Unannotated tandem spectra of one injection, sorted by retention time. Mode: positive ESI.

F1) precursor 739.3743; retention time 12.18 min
545.5139 = 28.6; 554.4099 = 56.7; 555.3547 = 27.2; 567.8964 = 24.0; 603.3856 = 16.8; 641.5795 = 92.6;
650.1869 = 24.7; 680.2272 = 17.4; 681.2615 = 18.6; 721.4252 = 100.0

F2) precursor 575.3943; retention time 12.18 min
95.0850 = 61.4; 127.1222 = 61.9; 172.1320 = 39.2; 375.1679 = 85.8; 376.1739 = 89.4; 387.0166 = 36.4;
390.3074 = 46.9; 419.1013 = 63.8; 458.2354 = 100.0; 499.0679 = 39.2

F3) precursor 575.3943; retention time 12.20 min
389.4141 = 16.5; 390.3620 = 62.7; 477.4599 = 16.9; 487.3985 = 19.1; 488.4240 = 34.7; 517.3027 = 79.4;
529.5450 = 26.7; 530.4681 = 100.0; 533.4170 = 24.9; 557.3755 = 78.0

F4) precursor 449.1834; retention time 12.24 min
117.0096 = 100.0; 118.0129 = 23.1; 147.0199 = 42.0; 148.0231 = 13.4; 155.0096 = 20.3; 165.0303 = 22.3;
213.0064 = 12.5; 243.0170 = 61.1; 244.0206 = 25.3; 418.1616 = 15.6

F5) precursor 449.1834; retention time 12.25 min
146.9387 = 7.8; 242.9635 = 100.0; 243.9509 = 42.0; 313.2458 = 10.1; 417.1687 = 4.8; 418.1591 = 34.3

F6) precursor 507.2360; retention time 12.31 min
194.9577 = 57.5; 353.2065 = 18.4; 383.3566 = 22.9; 415.2191 = 46.4; 445.3161 = 22.3; 453.2953 = 22.4;
463.3862 = 85.5; 489.2836 = 92.1; 490.2985 = 100.0; 491.2744 = 35.3

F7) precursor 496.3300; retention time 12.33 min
104.0774 = 7.3; 184.0207 = 20.5; 185.0004 = 8.4; 186.0999 = 5.8; 476.3430 = 4.1; 477.3412 = 18.3;
478.3459 = 100.0; 479.3741 = 4.4

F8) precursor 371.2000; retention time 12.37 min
101.0594 = 3.8; 116.9676 = 4.0; 159.0200 = 12.3; 165.0303 = 1.7; 195.0350 = 28.6; 215.0820 = 20.7;
268.9487 = 2.3; 310.9957 = 2.6; 329.0061 = 3.1; 371.1965 = 100.0

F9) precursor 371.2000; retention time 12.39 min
158.9897 = 39.8; 165.0129 = 7.4; 195.0039 = 9.3; 210.9805 = 7.2; 215.0845 = 100.0; 241.1551 = 8.1;
259.1879 = 23.7; 329.0294 = 36.4; 353.1638 = 12.6; 355.0940 = 9.7

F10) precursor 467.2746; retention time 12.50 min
196.9901 = 16.3; 214.9614 = 14.4; 242.9695 = 22.8; 260.9629 = 21.9; 371.1504 = 37.0; 389.1617 = 100.0;
411.1066 = 5.1; 417.1468 = 15.1; 435.1566 = 60.7; 449.1772 = 77.3

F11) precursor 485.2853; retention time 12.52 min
101.9090 = 2.5; 107.8693 = 2.0; 131.9199 = 2.2; 417.4722 = 1.8; 418.1442 = 1.7; 485.2784 = 100.0

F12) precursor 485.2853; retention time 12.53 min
359.2097 = 61.2; 404.4048 = 16.5; 421.1441 = 16.3; 422.2030 = 31.2; 425.2424 = 16.5; 429.1269 = 19.5;
440.3168 = 29.9; 467.3879 = 100.0; 468.4409 = 30.1; 476.9271 = 15.2

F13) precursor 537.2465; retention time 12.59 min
149.0441 = 83.5; 184.0724 = 40.8; 281.0497 = 64.7; 282.0501 = 68.8; 299.0604 = 95.8; 300.0607 = 100.0;
344.9750 = 21.9; 345.9754 = 26.8; 360.0271 = 18.3; 416.0349 = 74.1

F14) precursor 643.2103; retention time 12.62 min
194.9869 = 100.0; 373.1532 = 21.5; 511.2307 = 12.8; 513.1240 = 31.5; 547.2305 = 36.9; 576.4357 = 63.4;
583.4190 = 18.2; 599.2347 = 49.0; 625.3468 = 65.0; 626.3545 = 13.6

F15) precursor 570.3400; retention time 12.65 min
104.1066 = 44.6; 105.1099 = 13.6; 124.9992 = 7.8; 167.9788 = 4.8; 184.0724 = 100.0; 185.0760 = 35.0;
186.0767 = 20.9; 509.2014 = 8.2

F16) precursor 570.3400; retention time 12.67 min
184.0386 = 13.3; 184.9980 = 5.3; 385.3096 = 5.5; 509.2565 = 8.0; 552.3573 = 100.0; 553.4148 = 12.2

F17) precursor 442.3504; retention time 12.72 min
144.9618 = 10.5; 221.2393 = 7.9; 239.1278 = 23.8; 245.1989 = 8.2; 263.2104 = 4.9; 271.1421 = 3.1;
383.2810 = 19.3; 397.3051 = 11.5; 424.2543 = 4.0; 442.3453 = 100.0

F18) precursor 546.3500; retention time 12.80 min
184.0169 = 50.8; 185.0275 = 18.9; 186.0047 = 11.8; 361.2479 = 14.6; 441.2931 = 4.8; 485.2603 = 14.4;
501.3414 = 4.5; 528.3852 = 97.1; 529.4324 = 100.0

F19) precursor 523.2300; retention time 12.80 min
104.1067 = 4.1; 184.0723 = 100.0; 185.0760 = 37.1; 186.0768 = 34.9; 187.0799 = 4.2

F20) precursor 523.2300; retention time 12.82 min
184.0041 = 78.2; 185.0091 = 42.9; 186.0503 = 29.0; 461.4893 = 4.3; 465.3073 = 22.1; 467.2742 = 8.3;
481.0831 = 11.1; 504.3852 = 100.0; 505.3709 = 47.6; 506.3139 = 4.7

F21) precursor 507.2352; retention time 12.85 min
195.0468 = 34.3; 269.0849 = 11.4; 353.2744 = 16.9; 383.3171 = 19.0; 415.2664 = 36.3; 449.1961 = 27.5;
461.3570 = 9.3; 488.3493 = 28.3; 489.3568 = 100.0; 490.3072 = 27.0

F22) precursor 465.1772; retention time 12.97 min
387.2200 = 65.2; 409.1302 = 25.0; 433.1894 = 100.0; 448.2175 = 4.1

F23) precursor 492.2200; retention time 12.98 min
161.0353 = 10.7; 335.0427 = 18.4; 391.1051 = 97.9; 447.1676 = 100.0

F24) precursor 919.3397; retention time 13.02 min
471.2199 = 100.0; 571.4189 = 16.3; 616.6139 = 15.5; 734.6984 = 30.1; 814.3558 = 14.7; 816.1138 = 23.1;
834.3506 = 23.4; 847.7775 = 15.1; 859.7524 = 17.3; 901.6173 = 63.4

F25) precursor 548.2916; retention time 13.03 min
100.0753 = 9.8; 120.9655 = 25.9; 164.0075 = 6.3; 176.9913 = 10.8; 195.0016 = 25.9; 385.2715 = 22.7;
407.2531 = 21.9; 425.2637 = 28.6; 487.2189 = 32.3; 505.2292 = 100.0

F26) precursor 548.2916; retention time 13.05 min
363.3256 = 6.2; 449.2314 = 34.2; 485.3391 = 4.7; 487.2590 = 97.7; 488.2715 = 6.3; 503.3317 = 5.4;
505.2990 = 100.0; 530.3179 = 24.2; 531.3918 = 6.3

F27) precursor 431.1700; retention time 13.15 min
215.1336 = 12.5; 241.1752 = 8.2; 271.1916 = 30.3; 279.1164 = 12.2; 318.9645 = 34.5; 320.9073 = 31.6;
335.1710 = 85.7; 343.0011 = 7.2; 353.1240 = 6.5; 375.1268 = 100.0

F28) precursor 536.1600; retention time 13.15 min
149.0440 = 42.4; 184.0722 = 43.9; 221.0832 = 11.3; 281.0497 = 79.5; 299.0602 = 100.0; 341.0161 = 10.2;
344.9745 = 14.5; 359.0268 = 15.5; 415.0343 = 60.7; 503.1050 = 10.1

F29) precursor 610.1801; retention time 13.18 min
149.0440 = 47.8; 184.0722 = 56.2; 221.0830 = 50.9; 239.0936 = 27.1; 281.0494 = 35.7; 285.0081 = 100.0;
299.0602 = 43.6; 344.9744 = 18.5; 355.0679 = 81.5; 400.9824 = 25.7

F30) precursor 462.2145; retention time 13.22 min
399.2546 = 8.0; 417.1546 = 72.7; 444.3625 = 34.0; 445.1028 = 100.0

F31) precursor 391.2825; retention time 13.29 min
71.0776 = 15.3; 113.0775 = 34.4; 148.9949 = 100.0; 167.0201 = 19.5; 261.0240 = 21.1; 279.1349 = 98.9;
373.3582 = 10.8

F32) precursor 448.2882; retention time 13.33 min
269.2074 = 4.9; 329.1683 = 10.3; 389.3258 = 4.7; 403.2108 = 100.0

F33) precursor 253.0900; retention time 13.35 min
121.1308 = 4.6; 123.1000 = 5.9; 137.1247 = 5.7; 193.2412 = 14.0; 195.0426 = 44.7; 197.2016 = 4.5;
207.2057 = 17.6; 210.9999 = 35.4; 235.2188 = 100.0

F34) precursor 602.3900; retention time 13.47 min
502.4565 = 9.2; 503.3840 = 11.1; 539.4722 = 13.5; 542.4703 = 60.3; 543.1486 = 11.1; 544.3645 = 100.0;
557.3888 = 9.0; 584.3419 = 36.9; 585.3834 = 45.9; 594.1182 = 10.9

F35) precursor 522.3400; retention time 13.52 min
184.0485 = 26.7; 185.0421 = 12.0; 186.0354 = 5.4; 503.4117 = 56.4; 504.3821 = 100.0

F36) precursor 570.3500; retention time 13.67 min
184.0526 = 72.9; 385.2792 = 13.9; 509.3493 = 8.9; 525.4490 = 4.1; 552.3631 = 100.0; 553.4459 = 40.7

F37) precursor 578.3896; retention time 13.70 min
123.0851 = 10.8; 184.0371 = 22.7; 437.3242 = 18.4; 479.3159 = 62.2; 515.3860 = 14.5; 519.1946 = 17.4;
520.4399 = 100.0; 533.4831 = 29.2; 543.3458 = 10.5; 560.2805 = 48.2

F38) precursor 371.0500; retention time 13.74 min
129.0238 = 14.6; 147.0488 = 11.6; 194.9901 = 23.4; 241.2366 = 16.6; 259.1728 = 46.5; 294.9807 = 10.9;
311.1666 = 10.8; 329.0128 = 100.0; 353.1549 = 30.4; 355.1046 = 44.4

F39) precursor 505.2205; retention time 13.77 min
363.3502 = 12.4; 364.2466 = 15.5; 442.4239 = 4.7; 444.3947 = 6.0; 445.3444 = 20.6; 446.2033 = 6.7;
485.4379 = 4.8; 486.3377 = 23.4; 487.3168 = 88.3; 488.3123 = 100.0

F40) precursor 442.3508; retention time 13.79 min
144.9908 = 31.1; 221.1905 = 26.2; 239.2261 = 80.2; 245.2046 = 27.8; 263.2703 = 14.5; 270.2486 = 12.8;
383.3320 = 51.4; 397.3022 = 100.0; 424.3139 = 40.0; 425.3177 = 16.6

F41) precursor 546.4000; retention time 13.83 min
485.2678 = 13.1; 528.4893 = 11.2; 529.4412 = 100.0

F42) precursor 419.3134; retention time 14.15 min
85.0804 = 14.5; 127.0842 = 81.1; 149.0517 = 21.9; 265.2670 = 13.7; 274.2121 = 15.5; 275.1037 = 100.0;
293.1838 = 48.3; 374.3078 = 11.6; 401.4202 = 33.5; 410.9438 = 11.3

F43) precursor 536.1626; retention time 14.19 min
149.0441 = 55.8; 167.0545 = 10.7; 184.0722 = 19.8; 221.0830 = 12.4; 281.0498 = 76.0; 299.0603 = 100.0;
341.0163 = 9.9; 344.9744 = 23.2; 359.0268 = 16.5; 415.0346 = 45.2

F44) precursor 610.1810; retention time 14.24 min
149.0440 = 15.6; 184.0723 = 54.0; 221.0831 = 28.7; 239.0936 = 13.8; 281.0497 = 16.8; 285.0082 = 31.5;
299.0603 = 19.0; 355.0681 = 100.0; 400.9829 = 11.9; 415.0352 = 11.3

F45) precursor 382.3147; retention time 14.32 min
103.0084 = 100.0; 175.1287 = 47.8; 256.1918 = 6.0; 309.1125 = 5.2; 319.3951 = 8.1; 322.2471 = 11.3;
323.9611 = 7.2; 337.3219 = 33.5; 364.2974 = 52.9; 365.2798 = 23.9

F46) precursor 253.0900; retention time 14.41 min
165.2104 = 4.6; 169.0365 = 4.8; 175.0208 = 7.5; 193.2189 = 15.2; 195.0449 = 27.1; 207.2407 = 18.4;
211.0103 = 30.8; 217.2414 = 16.2; 225.1507 = 4.5; 235.1504 = 100.0

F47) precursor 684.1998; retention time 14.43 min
149.0441 = 50.0; 184.0724 = 34.0; 221.0833 = 39.1; 225.0416 = 38.3; 239.0935 = 21.1; 285.0084 = 39.1;
299.0600 = 17.5; 341.0162 = 62.5; 355.0680 = 25.6; 359.0269 = 100.0

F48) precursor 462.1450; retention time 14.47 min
399.3035 = 7.2; 417.2151 = 7.0; 444.4566 = 17.5; 445.1602 = 100.0

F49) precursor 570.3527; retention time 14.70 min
184.0322 = 58.1; 371.3495 = 4.6; 385.2710 = 10.3; 525.5316 = 4.2; 552.3856 = 100.0; 553.4566 = 43.9

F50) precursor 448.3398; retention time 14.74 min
141.0568 = 14.9; 269.2231 = 14.5; 290.1578 = 15.1; 305.2288 = 11.7; 329.0947 = 11.3; 389.2561 = 20.9;
403.1881 = 100.0; 430.2573 = 35.1; 431.2389 = 18.5; 432.1178 = 20.9

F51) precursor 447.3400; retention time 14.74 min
100.8896 = 15.1; 128.9531 = 14.8; 147.1152 = 24.0; 149.0224 = 87.1; 156.0442 = 13.9; 223.0508 = 21.8;
259.0119 = 100.0; 361.0251 = 22.8; 391.1028 = 28.0; 405.3958 = 15.3

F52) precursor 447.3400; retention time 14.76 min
85.1008 = 16.8; 99.1296 = 13.1; 141.0493 = 66.7; 289.0840 = 100.0; 307.1882 = 40.7; 335.2363 = 14.4;
391.2040 = 10.2; 429.3247 = 28.3; 430.2326 = 15.8; 431.1085 = 65.7

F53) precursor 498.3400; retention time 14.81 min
104.1065 = 6.9; 184.0722 = 100.0; 185.0759 = 41.3; 186.0765 = 31.3

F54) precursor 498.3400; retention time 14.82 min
183.9988 = 78.7; 185.0008 = 35.6; 185.9980 = 27.3; 478.4337 = 4.4; 479.3919 = 4.8; 480.3304 = 100.0;
481.3175 = 4.7

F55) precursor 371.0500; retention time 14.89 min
116.9674 = 13.7; 195.0348 = 100.0; 268.9484 = 8.5; 310.9953 = 8.7; 329.0056 = 10.7; 353.0417 = 4.1;
371.0524 = 5.3

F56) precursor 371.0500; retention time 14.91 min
129.0124 = 16.0; 146.9775 = 15.0; 194.9357 = 22.9; 240.9987 = 19.2; 259.1249 = 53.0; 294.9564 = 8.4;
311.0397 = 12.4; 328.9545 = 100.0; 353.1183 = 22.5; 355.0496 = 20.0

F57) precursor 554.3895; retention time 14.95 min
283.9889 = 10.2; 327.1511 = 17.4; 413.3472 = 31.9; 473.1151 = 14.5; 491.3502 = 28.1; 495.3006 = 11.1;
496.4110 = 100.0; 509.3522 = 74.6; 536.4326 = 31.7; 537.4043 = 52.1

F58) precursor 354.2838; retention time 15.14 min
103.0141 = 100.0; 175.0443 = 66.4; 309.2893 = 4.9; 336.3832 = 10.6; 337.2280 = 36.2

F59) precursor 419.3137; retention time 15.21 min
127.0395 = 57.4; 149.0290 = 7.1; 275.0318 = 100.0; 283.1653 = 9.1; 293.1714 = 44.1; 356.3011 = 6.6;
359.1160 = 8.0; 363.1442 = 10.6; 401.3926 = 28.6; 402.2296 = 7.5

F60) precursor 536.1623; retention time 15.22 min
149.0441 = 57.7; 167.0545 = 12.4; 195.0017 = 12.9; 221.0830 = 12.7; 281.0497 = 78.0; 299.0603 = 100.0;
341.0161 = 10.5; 344.9745 = 22.3; 359.0266 = 16.5; 415.0346 = 44.5

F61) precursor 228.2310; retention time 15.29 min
110.1360 = 5.9; 149.1801 = 5.1; 168.1425 = 6.6; 170.1309 = 16.7; 182.2012 = 9.8; 183.1277 = 12.3;
192.2017 = 25.4; 193.1935 = 10.3; 210.2463 = 100.0; 211.0532 = 86.4

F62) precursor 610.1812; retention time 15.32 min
149.0441 = 43.3; 184.0723 = 95.2; 221.0831 = 53.8; 239.0934 = 25.3; 281.0500 = 32.2; 285.0081 = 100.0;
299.0603 = 40.6; 344.9747 = 14.5; 355.0681 = 78.3; 400.9828 = 25.0

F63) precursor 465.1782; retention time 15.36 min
184.0791 = 7.0; 331.2637 = 5.3; 377.1015 = 6.0; 387.1716 = 61.3; 409.1327 = 26.6; 420.4277 = 13.1;
433.2035 = 100.0; 446.4561 = 5.7; 447.3059 = 28.1; 448.1327 = 18.5

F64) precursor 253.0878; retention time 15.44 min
169.2024 = 12.2; 175.1897 = 8.7; 193.0962 = 13.3; 195.0241 = 47.7; 197.1144 = 7.0; 207.2589 = 11.5;
211.0060 = 56.3; 217.2209 = 28.5; 235.1954 = 100.0; 236.1122 = 13.7

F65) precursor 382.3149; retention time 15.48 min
103.1161 = 100.0; 175.0703 = 51.9; 319.0981 = 5.7; 322.3639 = 5.4; 336.4174 = 6.3; 337.2261 = 32.2;
339.2172 = 5.7; 346.1917 = 6.6; 364.2861 = 63.1; 365.3667 = 34.7

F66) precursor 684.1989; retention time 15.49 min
149.0440 = 33.2; 184.0721 = 24.3; 221.0832 = 43.8; 225.0416 = 24.1; 285.0085 = 18.8; 299.0604 = 14.3;
341.0161 = 63.6; 355.0679 = 64.9; 359.0266 = 100.0; 429.0860 = 30.5

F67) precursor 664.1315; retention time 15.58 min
143.9285 = 4.3; 151.1423 = 4.2; 184.0723 = 100.0; 311.0861 = 4.4; 401.4763 = 4.5; 459.2464 = 10.6;
612.8855 = 5.1

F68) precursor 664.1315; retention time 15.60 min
184.0292 = 58.1; 479.4840 = 75.9; 518.3666 = 30.3; 605.4800 = 26.5; 607.5262 = 48.1; 608.5395 = 56.2;
621.5865 = 40.6; 645.9151 = 65.5; 646.5679 = 100.0; 647.5005 = 85.4

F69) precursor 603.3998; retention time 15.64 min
518.3232 = 72.8; 544.3182 = 8.9; 545.3232 = 100.0; 585.4655 = 10.4

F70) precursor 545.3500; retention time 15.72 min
104.1065 = 48.3; 105.1095 = 7.7; 146.9810 = 72.2; 184.0721 = 100.0; 185.0761 = 21.0; 339.2895 = 7.3;
340.2912 = 34.9; 485.2612 = 8.2; 486.2638 = 46.5; 527.3224 = 7.0

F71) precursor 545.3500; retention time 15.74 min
184.0095 = 12.3; 185.0556 = 6.7; 482.2651 = 6.7; 485.3090 = 21.2; 486.2695 = 100.0; 487.1249 = 6.2;
500.3697 = 9.4; 526.7010 = 9.0; 527.3798 = 53.2; 528.4146 = 14.4

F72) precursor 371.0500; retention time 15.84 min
129.0739 = 13.7; 146.9364 = 12.4; 195.0067 = 24.8; 241.1251 = 13.5; 259.1593 = 49.2; 295.1022 = 13.4;
328.9854 = 100.0; 330.1493 = 16.3; 353.1230 = 31.1; 355.1092 = 17.2

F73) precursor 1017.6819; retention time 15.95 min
104.1065 = 18.5; 184.0722 = 100.0; 478.3265 = 5.1; 496.3368 = 22.1; 522.3523 = 5.5

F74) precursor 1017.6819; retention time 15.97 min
478.3960 = 16.5; 496.4084 = 96.8; 504.3966 = 9.4; 510.4384 = 8.9; 522.4414 = 100.0; 536.4053 = 7.2;
625.5394 = 40.4; 679.5427 = 6.6

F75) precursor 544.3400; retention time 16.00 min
104.1065 = 23.8; 146.9810 = 77.0; 184.0722 = 48.3; 339.2877 = 35.8; 361.2698 = 4.3; 485.2608 = 100.0;
544.3345 = 38.2

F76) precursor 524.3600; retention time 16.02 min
104.1065 = 11.6; 184.0722 = 100.0; 185.0758 = 11.2; 186.0766 = 6.5

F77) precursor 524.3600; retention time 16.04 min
184.0224 = 100.0; 185.0063 = 24.1; 186.0058 = 12.5; 339.2482 = 4.9; 478.3567 = 6.3; 479.3641 = 5.5;
496.4251 = 6.0; 505.3679 = 30.3; 506.3576 = 77.6; 507.2927 = 4.2

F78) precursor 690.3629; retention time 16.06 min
496.3752 = 100.0; 505.4597 = 11.6; 549.4269 = 4.5; 592.6233 = 4.1; 631.4224 = 18.4; 672.4965 = 15.7

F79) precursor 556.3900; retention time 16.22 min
415.2778 = 99.9; 433.4547 = 16.4; 493.4066 = 18.0; 496.2198 = 6.0; 497.4108 = 29.3; 498.3419 = 100.0;
511.3267 = 23.5; 512.4145 = 6.2; 538.3245 = 22.7; 539.4979 = 39.8

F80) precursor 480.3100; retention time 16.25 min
124.9992 = 22.3; 163.0145 = 32.7; 164.0180 = 12.1; 165.0191 = 5.3; 181.0252 = 14.1; 182.0285 = 4.6;
184.0722 = 9.5; 419.2534 = 12.1; 420.2572 = 100.0; 421.2600 = 74.9

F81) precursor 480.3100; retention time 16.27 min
339.2491 = 100.0; 419.2260 = 6.1; 420.2564 = 44.0; 421.2397 = 16.5; 462.2890 = 13.8

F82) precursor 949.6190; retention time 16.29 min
591.5359 = 15.7; 603.5635 = 15.0; 633.6101 = 31.0; 810.0250 = 16.0; 845.6682 = 21.6; 864.6597 = 21.4;
889.3845 = 21.6; 890.2307 = 28.7; 927.4713 = 40.2; 931.6296 = 100.0

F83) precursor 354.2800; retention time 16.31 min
103.0788 = 100.0; 175.0769 = 74.5; 309.3216 = 4.1; 336.3480 = 10.6; 337.2571 = 35.6

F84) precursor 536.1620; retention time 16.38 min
149.0441 = 61.9; 167.0544 = 13.6; 221.0830 = 13.2; 223.0620 = 9.6; 281.0497 = 77.5; 299.0603 = 100.0;
341.0162 = 9.2; 344.9746 = 28.2; 359.0269 = 14.1; 415.0345 = 38.9

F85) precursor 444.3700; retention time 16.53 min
144.9545 = 57.3; 265.1544 = 28.9; 283.1550 = 25.9; 367.2252 = 65.8; 373.2730 = 19.6; 381.2042 = 28.1;
385.2839 = 100.0; 399.2344 = 42.2; 426.2571 = 19.3; 427.3503 = 15.9

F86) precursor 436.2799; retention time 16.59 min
228.9295 = 10.8; 230.0088 = 5.7; 282.2690 = 4.3; 380.1419 = 8.9; 391.2635 = 100.0; 393.2466 = 34.0;
418.2921 = 10.8

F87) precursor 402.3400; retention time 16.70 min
239.2361 = 7.8; 240.2214 = 12.5; 241.2241 = 6.1; 283.2622 = 60.5; 339.1493 = 9.2; 341.2174 = 13.4;
342.2565 = 100.0; 343.2749 = 84.4; 357.1783 = 13.3; 384.2283 = 8.4

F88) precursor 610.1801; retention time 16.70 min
149.0440 = 16.0; 184.0721 = 59.0; 221.0829 = 25.7; 239.0932 = 14.7; 281.0493 = 15.7; 285.0078 = 31.1;
299.0602 = 18.9; 355.0676 = 100.0; 400.9823 = 12.8; 415.0338 = 9.1

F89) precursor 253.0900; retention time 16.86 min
169.0385 = 13.2; 193.0806 = 17.3; 194.9885 = 36.2; 197.1198 = 7.1; 207.0938 = 11.5; 211.0569 = 47.8;
217.1279 = 30.0; 225.2066 = 9.9; 235.1040 = 100.0; 236.0249 = 6.1

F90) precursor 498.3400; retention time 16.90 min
104.1066 = 49.1; 105.1100 = 16.9; 167.9789 = 11.2; 184.0724 = 100.0; 185.0761 = 36.8; 186.0769 = 30.9;
437.2018 = 41.8; 480.3329 = 10.5; 498.3430 = 20.8

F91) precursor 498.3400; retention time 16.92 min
104.0587 = 5.6; 184.0423 = 16.6; 185.0525 = 9.5; 186.0306 = 4.7; 435.3683 = 4.1; 437.2603 = 15.3;
479.4018 = 5.7; 480.3780 = 100.0; 481.3295 = 4.0

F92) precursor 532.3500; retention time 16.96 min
391.2761 = 13.6; 431.2215 = 22.2; 487.2534 = 100.0; 514.3398 = 5.9

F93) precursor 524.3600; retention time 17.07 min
184.0161 = 31.6; 184.9896 = 10.0; 505.3828 = 100.0; 506.3543 = 70.5

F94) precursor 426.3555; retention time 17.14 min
247.1909 = 11.2; 255.1089 = 10.7; 265.1884 = 22.1; 269.1221 = 17.9; 283.1488 = 19.0; 297.1671 = 15.0;
311.2079 = 13.2; 367.2752 = 100.0; 381.3127 = 38.5; 408.1605 = 13.9

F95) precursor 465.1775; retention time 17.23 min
212.9509 = 23.5; 258.9601 = 100.0; 409.0755 = 31.6; 447.3380 = 5.5

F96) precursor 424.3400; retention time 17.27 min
245.1548 = 7.4; 263.1934 = 12.6; 361.2314 = 5.7; 365.2491 = 100.0; 366.2391 = 10.9; 379.2395 = 10.7;
406.3936 = 18.1; 407.3590 = 12.6

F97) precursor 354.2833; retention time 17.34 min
103.0529 = 100.0; 175.0361 = 71.3; 309.1254 = 5.4; 336.3811 = 13.3; 337.2322 = 37.7

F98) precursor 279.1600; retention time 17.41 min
148.9151 = 23.5; 166.9622 = 8.6; 204.9377 = 100.0; 223.0015 = 5.0; 261.1502 = 34.0

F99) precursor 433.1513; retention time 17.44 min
215.1046 = 7.8; 223.0234 = 6.7; 244.9821 = 5.6; 271.1963 = 12.8; 279.0932 = 25.7; 321.0153 = 28.2;
322.9358 = 4.2; 335.1967 = 100.0; 377.0690 = 76.7; 415.3575 = 4.0

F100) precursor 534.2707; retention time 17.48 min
433.1861 = 100.0; 478.2154 = 46.8; 488.4459 = 4.6; 489.2172 = 18.2

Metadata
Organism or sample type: Mus musculus
Mass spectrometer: LTQ Orbitrap Velos
Material: lung
Time: 7 days
Method: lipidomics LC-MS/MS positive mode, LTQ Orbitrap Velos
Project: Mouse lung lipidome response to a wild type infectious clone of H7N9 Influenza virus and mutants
